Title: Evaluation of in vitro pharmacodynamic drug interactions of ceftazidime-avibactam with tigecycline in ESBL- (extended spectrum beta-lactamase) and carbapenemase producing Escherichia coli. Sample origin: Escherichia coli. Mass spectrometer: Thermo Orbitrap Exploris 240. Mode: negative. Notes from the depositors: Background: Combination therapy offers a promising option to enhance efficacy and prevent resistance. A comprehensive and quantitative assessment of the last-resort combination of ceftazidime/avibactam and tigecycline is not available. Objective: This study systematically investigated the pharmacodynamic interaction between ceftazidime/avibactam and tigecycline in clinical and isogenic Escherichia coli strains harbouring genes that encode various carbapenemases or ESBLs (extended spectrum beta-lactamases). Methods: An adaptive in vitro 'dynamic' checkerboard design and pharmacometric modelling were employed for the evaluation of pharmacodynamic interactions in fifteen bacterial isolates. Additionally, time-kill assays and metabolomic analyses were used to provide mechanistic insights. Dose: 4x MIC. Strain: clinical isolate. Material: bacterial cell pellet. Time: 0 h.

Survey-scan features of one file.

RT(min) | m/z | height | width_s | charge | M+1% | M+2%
11.26 | 179.0382 | 1.4e5 | 5 | - | - | -
11.26 | 134.0474 | 9.4e4 | 3 | - | - | -
11.27 | 653.1392 | 1.1e6 | 5 | 1 | 24 | 4
11.27 | 406.0024 | 6.9e5 | 5 | 1 | 13 | 6
11.27 | 155.0019 | 5.1e5 | 12 | - | - | -
11.27 | 272.0889 | 3.9e5 | 6 | 1 | 8 | -
11.27 | 675.1210 | 2.5e5 | 7 | 1 | 27 | -
11.27 | 445.9814 | 2.4e5 | 4 | 1 | 10 | -
11.27 | 613.1601 | 2.3e5 | 5 | 1 | 23 | -
11.27 | 288.0661 | 1.3e5 | 6 | - | - | -
11.27 | 697.1032 | 1.1e5 | 9 | 1 | 27 | -
11.27 | 325.9910 | 1.0e5 | 5 | - | - | -
11.27 | 76.5199 | 1.0e5 | 6 | - | - | -
11.28 | 245.1144 | 9.7e5 | 6 | 1 | 11 | -
11.28 | 428.0593 | 5.8e5 | 10 | 1 | 16 | -
11.28 | 347.0531 | 3.0e5 | 7 | - | - | -
11.28 | 693.1182 | 2.9e5 | 6 | 1 | 20 | -
11.28 | 187.0250 | 2.7e5 | 4 | - | - | -
11.28 | 444.0331 | 1.8e5 | 8 | 1 | 15 | -
11.28 | 424.0335 | 1.1e5 | 6 | - | - | -
11.29 | 715.1004 | 8.9e4 | 7 | 1 | 27 | -
11.29 | 309.1094 | 8.1e4 | 5 | - | - | -
11.30 | 61.0182 | 2.2e6 | 3 | - | - | -
11.30 | 306.1475 | 8.8e4 | 6 | - | - | -
11.31 | 346.0672 | 9.7e4 | 9 | - | - | -
11.32 | 116.9287 | 3.9e5 | 3 | - | - | -
11.32 | 158.9120 | 2.9e5 | 4 | - | - | -
11.33 | 167.8777 | 7.7e5 | 6 | - | - | -
11.33 | 169.8774 | 7.6e5 | 5 | - | - | -
11.33 | 160.9116 | 2.7e5 | 5 | - | - | -
11.33 | 664.1175 | 8.2e4 | 7 | - | - | -
11.34 | 169.8748 | 2.7e5 | 5 | - | - | -
11.34 | 171.8744 | 2.2e5 | 5 | - | - | -
11.34 | 176.8435 | 9.2e4 | 47 | - | - | -
11.35 | 272.8833 | 1.7e5 | 6 | - | - | -
11.35 | 123.9022 | 1.7e5 | 236 | - | - | -
11.35 | 208.9347 | 1.4e5 | 6 | - | - | -
11.35 | 134.0474 | 1.3e5 | 44 | - | - | -
11.35 | 110.9854 | 1.2e5 | 10 | - | - | -
11.35 | 235.9537 | 8.0e4 | 8 | - | - | -
11.35 | 313.9311 | 7.9e4 | 6 | - | - | -
11.36 | 146.9661 | 1.0e6 | 5 | - | - | -
11.37 | 245.0600 | 8.2e4 | 4 | - | - | -
11.38 | 116.9287 | 5.2e5 | 9 | - | - | -
11.41 | 231.0236 | 2.5e5 | 5 | - | - | -
11.41 | 106.0412 | 1.0e5 | 2 | - | - | -
11.42 | 134.8948 | 1.5e6 | 9 | - | - | -
11.42 | 236.0403 | 8.4e4 | 5 | - | - | -
11.44 | 662.6031 | 2.6e5 | 4 | 1 | 12 | -
11.44 | 73.5676 | 2.2e5 | 4 | - | - | -
11.44 | 744.1046 | 1.7e5 | 7 | - | - | -
11.44 | 406.0023 | 9.7e4 | 8 | 1 | 20 | 17
11.44 | 100.9337 | 9.5e4 | 3 | - | - | -
11.44 | 146.0418 | 8.4e4 | 3 | - | - | -
11.45 | 183.9708 | 9.9e5 | 3 | - | - | -
11.46 | 133.0522 | 5.4e5 | 3 | - | - | -
11.46 | 158.9392 | 4.0e5 | 41 | - | - | -
11.48 | 61.0181 | 2.2e6 | 9 | - | - | -
11.48 | 133.0144 | 3.6e5 | 16 | 1 | 7 | -
11.48 | 809.1543 | 2.7e5 | 6 | 1 | 29 | 11
11.48 | 146.0213 | 1.9e5 | 4 | - | - | -
11.48 | 306.0403 | 1.5e5 | 6 | - | - | -
11.49 | 814.1709 | 1.0e5 | 6 | - | - | -
11.49 | 78.9591 | 9.1e4 | 6 | - | - | -
11.50 | 403.5562 | 1.3e6 | 7 | 2 | 24 | -
11.50 | 184.9710 | 1.7e5 | 6 | 1 | 9 | 11
11.50 | 831.1366 | 1.6e5 | 6 | 1 | 27 | -
11.50 | 152.0598 | 1.4e5 | 5 | - | - | -
11.50 | 217.0830 | 9.9e4 | 6 | - | - | -
11.50 | 133.9919 | 8.6e4 | 22 | - | - | -
11.50 | 808.1173 | 8.3e4 | 5 | - | - | -
11.51 | 245.9712 | 1.4e6 | 7 | - | - | -
11.51 | 128.0354 | 1.3e6 | 4 | 1 | 7 | -
11.51 | 102.0561 | 8.0e5 | 4 | 1 | 4 | -
11.51 | 150.0594 | 7.9e5 | 5 | - | - | -
11.51 | 168.0279 | 5.1e5 | 7 | 1 | 5 | -
11.51 | 106.0696 | 4.7e5 | 5 | - | - | -
11.51 | 73.0295 | 4.6e5 | 14 | - | - | -
11.51 | 201.9815 | 2.6e5 | 7 | - | - | -
11.51 | 228.0491 | 1.8e5 | 7 | 1 | 13 | -
11.51 | 227.9607 | 1.8e5 | 7 | - | - | -
11.51 | 325.1147 | 1.8e5 | 5 | - | - | -
11.51 | 100.9337 | 1.5e5 | 7 | - | - | -
11.51 | 181.9764 | 9.8e4 | 6 | - | - | -
11.51 | 375.0194 | 9.8e4 | 6 | - | - | -
11.52 | 315.0811 | 1.2e6 | 5 | 1 | 10 | -
11.52 | 133.0522 | 9.7e5 | 4 | - | - | -
11.52 | 320.0979 | 9.3e5 | 5 | 1 | 6 | -
11.52 | 187.9843 | 6.6e5 | 7 | - | - | -
11.52 | 250.9880 | 5.7e5 | 7 | - | - | -
11.52 | 83.0251 | 5.0e5 | 36 | - | - | -
11.52 | 106.0411 | 4.1e5 | 4 | - | - | -
11.52 | 191.0199 | 3.2e5 | 9 | 1 | 7 | -
11.52 | 331.0551 | 2.8e5 | 5 | 1 | 11 | -
11.52 | 342.0800 | 2.5e5 | 6 | - | - | -
11.52 | 336.0720 | 2.2e5 | 5 | - | - | -
11.52 | 65.0146 | 2.1e5 | 29 | - | - | -
11.52 | 173.0447 | 2.1e5 | 7 | - | - | -
11.52 | 165.9603 | 1.9e5 | 7 | - | - | -
11.52 | 353.0372 | 1.5e5 | 6 | - | - | -
11.52 | 246.9712 | 1.4e5 | 7 | 1 | 24 | -
11.52 | 205.9948 | 1.1e5 | 7 | - | - | -
11.52 | 109.0408 | 1.1e5 | 3 | - | - | -
11.52 | 169.9737 | 9.1e4 | 7 | - | - | -
11.52 | 233.0658 | 8.0e4 | 8 | - | - | -
11.53 | 337.0632 | 3.5e5 | 5 | 1 | 12 | -
11.53 | 98.0248 | 3.0e5 | 12 | - | - | -
11.53 | 358.0541 | 1.6e5 | 5 | - | - | -
11.53 | 102.0383 | 1.3e5 | 8 | - | - | -
11.53 | 359.0452 | 9.9e4 | 6 | - | - | -
11.53 | 364.0621 | 9.6e4 | 5 | - | - | -
11.55 | 61.0182 | 2.0e6 | 3 | - | - | -
11.55 | 245.1144 | 1.2e5 | 10 | - | - | -
11.56 | 132.0304 | 4.3e5 | 2 | - | - | -
11.56 | 310.0957 | 1.5e5 | 5 | - | - | -
11.56 | 91.0554 | 1.4e5 | 6 | - | - | -
11.56 | 218.9423 | 1.1e5 | 9 | - | - | -
11.56 | 178.8432 | 8.9e4 | 29 | - | - | -
11.56 | 321.0529 | 8.5e4 | 4 | - | - | -
11.57 | 61.0183 | 2.0e6 | 4 | - | - | -
11.57 | 163.0402 | 5.4e5 | 5 | 1 | 8 | -
11.57 | 305.0789 | 4.0e5 | 5 | - | - | -
11.57 | 165.0194 | 3.9e5 | 25 | 1 | 11 | -
11.57 | 181.0507 | 1.6e5 | 6 | 1 | 10 | -
11.57 | 103.0038 | 8.8e4 | 25 | - | - | -
11.57 | 327.0609 | 8.7e4 | 5 | - | - | -
11.58 | 304.9791 | 8.6e4 | 14 | - | - | -
11.59 | 135.0404 | 3.2e5 | 9 | - | - | -
11.59 | 235.9690 | 2.0e5 | 6 | - | - | -
11.59 | 180.9909 | 1.5e5 | 9 | - | - | -
11.60 | 132.0303 | 5.7e5 | 6 | 1 | 5 | -
11.60 | 91.0505 | 2.9e5 | 9 | - | - | -
11.60 | 145.9826 | 8.5e4 | 6 | - | - | -
11.61 | 295.0765 | 6.3e5 | 6 | - | - | -
11.61 | 311.0506 | 1.2e5 | 6 | - | - | -
11.61 | 192.9115 | 1.1e5 | 17 | - | - | -
11.61 | 132.9003 | 1.0e5 | 11 | - | - | -
11.61 | 317.0585 | 8.2e4 | 6 | - | - | -
11.62 | 134.8948 | 1.8e6 | 15 | - | - | -
11.62 | 136.8918 | 5.7e5 | 16 | - | - | -
11.62 | 236.9529 | 5.5e5 | 22 | 1 | 3 | -
11.62 | 218.0468 | 1.1e5 | 9 | - | - | -
11.63 | 194.9059 | 2.1e6 | 18 | - | - | -
11.63 | 195.9060 | 2.8e5 | 17 | 1 | 12 | -
11.63 | 237.9530 | 9.6e4 | 19 | - | - | -
11.65 | 221.0213 | 5.3e5 | 10 | - | - | -
11.65 | 73.0295 | 4.3e5 | 4 | - | - | -
11.65 | 240.0288 | 9.6e4 | 9 | - | - | -
11.67 | 61.0181 | 2.0e6 | 2 | - | - | -
11.67 | 251.9846 | 1.4e5 | 14 | - | - | -
11.68 | 116.9286 | 5.5e5 | 9 | - | - | -
11.68 | 106.0412 | 1.5e5 | 3 | - | - | -
11.72 | 231.0987 | 1.4e6 | 5 | 1 | 9 | 1
11.72 | 405.0322 | 8.5e4 | 7 | 1 | 13 | -
11.74 | 61.0184 | 2.0e6 | 3 | - | - | -
11.74 | 345.0109 | 1.5e5 | 7 | 1 | 11 | -
11.74 | 427.0140 | 8.8e4 | 7 | 1 | 17 | -
11.75 | 155.0019 | 5.2e5 | 10 | - | - | -
11.75 | 188.0566 | 2.3e5 | 9 | - | - | -
11.75 | 239.0674 | 9.5e4 | 6 | 1 | 17 | -
11.76 | 61.0181 | 2.0e6 | 8 | - | - | -
11.80 | 61.0181 | 2.0e6 | 4 | - | - | -
11.80 | 116.9287 | 5.5e5 | 4 | - | - | -
11.80 | 73.0295 | 4.5e5 | 8 | - | - | -
11.80 | 208.9347 | 2.1e5 | 17 | - | - | -
11.80 | 250.9817 | 9.6e4 | 17 | - | - | -
11.81 | 156.9910 | 5.0e5 | 39 | - | - | -
11.81 | 210.9318 | 9.1e4 | 16 | - | - | -
11.82 | 117.0194 | 1.2e6 | 2 | - | - | -
11.82 | 172.9581 | 2.1e5 | 16 | - | - | -
11.86 | 146.9661 | 1.6e6 | 16 | - | - | -
11.87 | 99.0088 | 3.1e5 | 3 | - | - | -
11.88 | 174.0409 | 1.9e6 | 7 | 1 | 6 | 1
11.88 | 106.0411 | 2.3e5 | 3 | - | - | -
11.90 | 221.0044 | 1.1e5 | 12 | - | - | -
11.90 | 145.0507 | 9.1e4 | 9 | - | - | -
11.93 | 61.0181 | 2.1e6 | 2 | - | - | -
11.95 | 117.0018 | 3.9e5 | 3 | - | - | -
11.95 | 236.9783 | 8.1e4 | 13 | - | - | -
11.96 | 99.0088 | 1.5e6 | 4 | 1 | 5 | -
11.97 | 85.9997 | 9.8e4 | 44 | - | - | -
11.97 | 214.9875 | 8.8e4 | 9 | - | - | -
11.97 | 199.0100 | 8.1e4 | 7 | - | - | -
11.98 | 201.9970 | 1.5e6 | 7 | 1 | 5 | 2
11.98 | 273.0019 | 3.1e5 | 6 | 1 | 13 | -
11.98 | 413.0107 | 1.0e5 | 5 | - | - | -
11.99 | 257.0279 | 1.5e6 | 6 | 1 | 9 | 2
11.99 | 216.9446 | 1.0e6 | 6 | 1 | 5 | -
11.99 | 171.0065 | 4.8e5 | 7 | 1 | 4 | -
11.99 | 199.0225 | 2.3e5 | 7 | - | - | -
11.99 | 316.9657 | 1.7e5 | 9 | - | - | -
11.99 | 397.0370 | 1.5e5 | 6 | - | - | -
12.00 | 61.0181 | 2.2e6 | 8 | - | - | -
12.00 | 99.0088 | 1.8e6 | 4 | 1 | 4 | -
12.00 | 279.0098 | 2.5e5 | 7 | - | - | -
12.00 | 300.9918 | 1.9e5 | 7 | - | - | -
12.00 | 294.9837 | 1.1e5 | 9 | - | - | -
12.00 | 217.9448 | 1.1e5 | 7 | - | - | -
12.04 | 61.0181 | 2.1e6 | 3 | - | - | -
12.04 | 106.0411 | 2.2e5 | 3 | - | - | -
12.05 | 401.0162 | 1.3e5 | 7 | 1 | 14 | -
12.06 | 118.0227 | 1.7e6 | 3 | - | - | -
12.06 | 229.0119 | 3.2e5 | 6 | - | - | -
12.08 | 61.0183 | 1.9e6 | 2 | - | - | -
12.08 | 101.0244 | 6.2e5 | 3 | 1 | 5 | -
12.08 | 313.9311 | 1.2e5 | 24 | - | - | -
12.09 | 347.0402 | 9.2e5 | 6 | 1 | 9 | -
12.09 | 89.0245 | 3.0e5 | 13 | - | - | -
12.09 | 96.9697 | 1.6e5 | 9 | - | - | -
12.09 | 168.9909 | 9.2e4 | 7 | - | - | -
12.10 | 61.0181 | 2.1e6 | 6 | - | - | -
12.10 | 145.0143 | 1.7e6 | 4 | 1 | 4 | 1
12.10 | 155.0019 | 5.8e5 | 14 | - | - | -
12.11 | 134.8947 | 1.0e6 | 15 | - | - | -
12.11 | 628.0558 | 5.9e5 | 5 | 1 | 19 | 4
12.11 | 302.5336 | 4.5e5 | 5 | 1 | 6 | -
12.11 | 158.9392 | 2.7e5 | 10 | - | - | -
12.11 | 636.0431 | 8.6e4 | 4 | 2 | 46 | -
12.12 | 644.0297 | 1.9e5 | 6 | 1 | 20 | 10
12.12 | 303.0355 | 8.0e4 | 5 | 2 | 34 | -
12.13 | 89.0245 | 3.1e5 | 2 | - | - | -
12.13 | 208.9347 | 2.6e5 | 22 | - | - | -
12.13 | 235.9537 | 1.1e5 | 23 | - | - | -
12.13 | 210.9317 | 1.1e5 | 23 | - | - | -
12.13 | 286.9120 | 8.5e4 | 24 | - | - | -
12.14 | 61.0181 | 2.0e6 | 2 | - | - | -
12.14 | 155.0019 | 5.4e5 | 11 | - | - | -
12.14 | 83.0251 | 3.6e5 | 23 | - | - | -
12.14 | 278.0006 | 1.1e5 | 26 | - | - | -
12.15 | 61.0181 | 1.9e6 | 2 | - | - | -
12.18 | 61.0181 | 2.0e6 | 4 | - | - | -
12.19 | 306.0498 | 8.3e5 | 7 | 1 | 12 | 2
12.19 | 243.0987 | 2.1e5 | 6 | 1 | 13 | -
12.19 | 131.0351 | 1.6e5 | 19 | - | - | -
12.22 | 146.9661 | 1.7e6 | 14 | - | - | -
12.22 | 73.0295 | 5.4e5 | 4 | - | - | -
12.22 | 172.9580 | 2.4e5 | 22 | - | - | -
12.22 | 179.0383 | 1.8e5 | 38 | - | - | -
12.22 | 313.0444 | 1.1e5 | 7 | 1 | 13 | -
12.25 | 61.0181 | 1.9e6 | 3 | - | - | -
12.27 | 89.0245 | 3.3e5 | 18 | - | - | -
12.27 | 247.0936 | 1.4e5 | 6 | - | - | -
12.28 | 73.0295 | 5.2e5 | 7 | - | - | -
12.28 | 119.9471 | 9.6e4 | 16 | - | - | -
12.29 | 196.9944 | 9.7e4 | 21 | - | - | -
12.30 | 179.0382 | 1.6e5 | 21 | - | - | -
12.31 | 83.0251 | 4.1e5 | 12 | - | - | -
12.31 | 106.0411 | 1.6e5 | 6 | - | - | -
12.33 | 116.9286 | 6.5e5 | 16 | - | - | -
12.34 | 155.0019 | 5.4e5 | 9 | - | - | -
12.34 | 250.9816 | 1.5e5 | 22 | - | - | -
12.34 | 232.0075 | 9.5e4 | 7 | - | - | -
12.35 | 73.0295 | 4.7e5 | 3 | - | - | -
12.35 | 788.0892 | 1.1e5 | 7 | 1 | 23 | -
12.35 | 394.0437 | 1.0e5 | 7 | 2 | 26 | -
12.35 | 404.5329 | 8.2e4 | 6 | 2 | 36 | -
12.36 | 766.1071 | 2.7e5 | 9 | 1 | 26 | 9
12.36 | 158.9392 | 2.5e5 | 10 | - | - | -
12.36 | 401.5290 | 1.4e5 | 7 | 2 | 30 | -
12.36 | 134.8649 | 1.2e5 | 25 | - | - | -
12.36 | 562.0478 | 1.1e5 | 5 | 1 | 19 | -
12.37 | 393.5420 | 4.4e5 | 7 | 1 | 6 | -
12.37 | 606.0741 | 3.7e5 | 6 | 1 | 20 | 6
12.37 | 383.5483 | 1.9e5 | 8 | 2 | 36 | -
12.38 | 73.0295 | 4.9e5 | 13 | - | - | -
12.38 | 132.8680 | 2.6e5 | 23 | - | - | -
12.39 | 273.1205 | 9.5e4 | 6 | 1 | 14 | -
12.40 | 96.9696 | 1.1e6 | 2 | - | - | -
12.40 | 134.8948 | 1.1e6 | 17 | - | - | -
12.40 | 116.9286 | 5.4e5 | 2 | - | - | -
12.40 | 129.0194 | 4.9e5 | 7 | 1 | 5 | -
12.40 | 165.0194 | 2.8e5 | 13 | 1 | 9 | -
12.40 | 78.9590 | 1.8e5 | 2 | - | - | -
12.41 | 233.0780 | 1.4e6 | 2 | 1 | 8 | -
12.41 | 195.9059 | 7.3e5 | 4 | 1 | 10 | -
12.41 | 236.9529 | 6.2e5 | 23 | - | - | -
12.41 | 246.9552 | 2.0e5 | 3 | - | - | -
12.41 | 273.8831 | 1.6e5 | 3 | 1 | 19 | -
12.41 | 184.9549 | 1.1e5 | 3 | - | - | -
12.41 | 160.0253 | 1.0e5 | 3 | - | - | -
12.41 | 251.0037 | 9.2e4 | 3 | - | - | -
12.41 | 314.9305 | 8.3e4 | 19 | - | - | -
12.42 | 272.8832 | 9.2e5 | 4 | - | - | -
12.42 | 192.9115 | 2.4e5 | 4 | - | - | -
12.42 | 240.8429 | 1.3e5 | 2 | - | - | -
12.42 | 350.8610 | 1.1e5 | 2 | - | - | -
12.43 | 61.0182 | 2.0e6 | 4 | - | - | -
12.43 | 274.8723 | 4.9e5 | 2 | - | - | -
12.45 | 194.9006 | 6.8e5 | 12 | - | - | -
12.45 | 245.1144 | 2.7e5 | 6 | 1 | 11 | -
12.45 | 182.9970 | 2.3e5 | 11 | - | - | -
12.45 | 296.8202 | 2.1e5 | 11 | - | - | -
12.45 | 450.8385 | 8.0e4 | 15 | - | - | -
12.46 | 61.0181 | 2.1e6 | 6 | - | - | -
12.46 | 197.8951 | 1.4e6 | 11 | 1 | 11 | -
12.46 | 179.8846 | 1.6e5 | 11 | 1 | 15 | -
12.46 | 236.9028 | 1.5e5 | 16 | - | - | -
12.46 | 227.1038 | 9.5e4 | 6 | - | - | -
12.47 | 216.9285 | 4.5e5 | 14 | - | - | -
12.47 | 178.9728 | 2.8e5 | 16 | - | - | -
12.48 | 178.8844 | 1.6e6 | 11 | - | - | -
12.48 | 334.8799 | 2.7e5 | 10 | - | - | -
12.48 | 512.8229 | 2.3e5 | 6 | - | - | -
12.48 | 510.8590 | 1.1e5 | 8 | - | - | -
12.49 | 292.9235 | 1.3e6 | 7 | - | - | -
12.49 | 412.8827 | 4.8e5 | 10 | - | - | -
12.49 | 278.9497 | 2.8e5 | 8 | - | - | -
12.49 | 229.0119 | 2.0e5 | 8 | - | - | -
12.49 | 414.8464 | 2.0e5 | 6 | - | - | -
12.49 | 390.9009 | 1.9e5 | 7 | - | - | -
12.49 | 428.8565 | 1.9e5 | 11 | - | - | -
12.50 | 314.9055 | 6.3e5 | 12 | - | - | -
12.50 | 198.8933 | 3.3e5 | 12 | - | - | -
12.50 | 330.8795 | 1.9e5 | 12 | - | - | -
12.50 | 231.0987 | 1.4e5 | 6 | - | - | -
12.50 | 198.9834 | 1.3e5 | 12 | - | - | -
12.50 | 286.9689 | 1.0e5 | 7 | 1 | 13 | -
12.50 | 196.9013 | 8.6e4 | 9 | - | - | -
12.52 | 158.9255 | 2.0e5 | 9 | - | - | -
12.52 | 328.9374 | 7.9e4 | 13 | - | - | -
12.53 | 198.9180 | 1.9e5 | 13 | - | - | -
12.53 | 232.9024 | 1.5e5 | 14 | - | - | -
12.53 | 133.9919 | 1.3e5 | 26 | - | - | -
12.53 | 207.9922 | 9.1e4 | 11 | - | - | -
12.54 | 184.9858 | 1.7e5 | 19 | - | - | -
12.54 | 354.8390 | 8.1e4 | 12 | - | - | -
12.55 | 174.9471 | 7.6e5 | 19 | - | - | -
12.55 | 65.0146 | 2.8e5 | 61 | - | - | -
12.55 | 106.0411 | 2.5e5 | 3 | - | - | -
12.55 | 532.8411 | 1.2e5 | 12 | - | - | -
12.55 | 166.9753 | 8.2e4 | 8 | - | - | -
12.58 | 314.8803 | 9.5e4 | 17 | - | - | -
12.58 | 257.9748 | 9.0e4 | 4 | - | - | -
12.59 | 191.0199 | 9.0e5 | 9 | - | - | -
12.59 | 254.9134 | 3.8e5 | 16 | - | - | -
12.59 | 152.9864 | 3.8e5 | 11 | - | - | -
12.59 | 434.8646 | 1.2e5 | 16 | - | - | -
12.60 | 352.8616 | 8.8e4 | 11 | - | - | -
12.61 | 61.0182 | 2.0e6 | 4 | - | - | -
12.62 | 147.0300 | 6.1e5 | 13 | - | - | -
12.62 | 336.8877 | 1.1e5 | 17 | - | - | -
12.63 | 106.0412 | 2.3e5 | 3 | - | - | -
12.63 | 136.0438 | 9.0e4 | 19 | - | - | -
12.66 | 272.8833 | 4.8e5 | 71 | - | - | -
12.66 | 73.0295 | 4.7e5 | 5 | - | - | -
12.66 | 116.9286 | 2.2e5 | 5 | - | - | -
12.66 | 273.8832 | 1.1e5 | 41 | 1 | 15 | -
12.66 | 268.9161 | 1.1e5 | 12 | - | - | -
12.66 | 234.9138 | 1.0e5 | 11 | - | - | -
12.67 | 155.0020 | 4.5e5 | 4 | - | - | -
12.67 | 352.8500 | 1.3e5 | 8 | 1 | 18 | -
12.67 | 275.8722 | 1.2e5 | 9 | - | - | -
12.67 | 643.9581 | 1.0e5 | 7 | - | - | -
12.68 | 274.8723 | 6.8e5 | 10 | - | - | -
12.68 | 523.9993 | 2.3e5 | 7 | 1 | 14 | 6
12.69 | 545.9810 | 2.3e5 | 6 | 1 | 14 | -
12.70 | 83.0251 | 4.6e5 | 32 | - | - | -
12.70 | 448.0045 | 3.3e5 | 7 | 1 | 11 | -
12.70 | 106.0412 | 2.4e5 | 2 | - | - | -
12.71 | 62.7837 | 5.2e5 | 3 | - | - | -
12.71 | 685.0062 | 1.0e5 | 5 | 1 | 21 | -
12.72 | 61.0181 | 2.1e6 | 11 | - | - | -
12.72 | 134.8950 | 4.9e5 | 2 | - | - | -
12.72 | 587.0296 | 2.0e5 | 5 | 1 | 14 | -
12.72 | 463.9783 | 1.2e5 | 7 | - | - | -
12.73 | 191.0199 | 1.4e6 | 12 | - | - | -
12.73 | 205.0355 | 2.1e5 | 16 | 1 | 12 | -
12.73 | 192.9115 | 1.5e5 | 24 | - | - | -
12.73 | 168.9814 | 1.1e5 | 7 | - | - | -
12.74 | 133.0144 | 6.2e5 | 8 | - | - | -
12.75 | 618.0852 | 9.6e5 | 5 | 1 | 20 | 5
12.75 | 217.0831 | 1.9e5 | 5 | - | - | -
12.75 | 421.9704 | 1.5e5 | 6 | - | - | -
12.75 | 259.0225 | 1.3e5 | 7 | - | - | -
12.75 | 377.0343 | 1.3e5 | 6 | 2 | 27 | -
12.76 | 356.1039 | 9.2e4 | 21 | - | - | -
12.77 | 420.0221 | 5.1e5 | 6 | 1 | 12 | 3
12.77 | 404.0481 | 1.3e5 | 7 | 1 | 16 | -
12.79 | 133.0144 | 6.1e5 | 2 | - | - | -
12.79 | 233.0780 | 3.4e5 | 6 | 1 | 9 | -
12.79 | 442.0038 | 1.3e5 | 7 | - | - | -
12.80 | 147.0300 | 6.7e5 | 9 | - | - | -
12.81 | 570.0826 | 1.1e5 | 5 | - | - | -
12.82 | 246.0275 | 2.3e5 | 11 | - | - | -
12.82 | 124.0197 | 2.0e5 | 13 | - | - | -
12.82 | 65.0146 | 2.0e5 | 17 | - | - | -
12.82 | 269.0128 | 1.7e5 | 16 | - | - | -
12.82 | 345.0081 | 1.3e5 | 9 | - | - | -
12.82 | 248.0302 | 8.2e4 | 12 | - | - | -
12.84 | 133.0144 | 6.0e5 | 9 | - | - | -
12.84 | 246.0337 | 9.7e4 | 11 | - | - | -
12.85 | 61.0183 | 2.0e6 | 3 | - | - | -
12.85 | 155.0019 | 5.4e5 | 3 | - | - | -
12.86 | 359.0155 | 1.2e5 | 6 | - | - | -
12.86 | 360.9639 | 1.0e5 | 6 | - | - | -
12.87 | 219.0624 | 1.0e5 | 6 | 1 | 11 | -
12.87 | 138.9708 | 9.0e4 | 19 | - | - | -
12.88 | 366.9901 | 9.2e4 | 16 | - | - | -
12.91 | 61.0182 | 1.9e6 | 3 | - | - | -
12.91 | 147.0300 | 3.9e5 | 9 | - | - | -
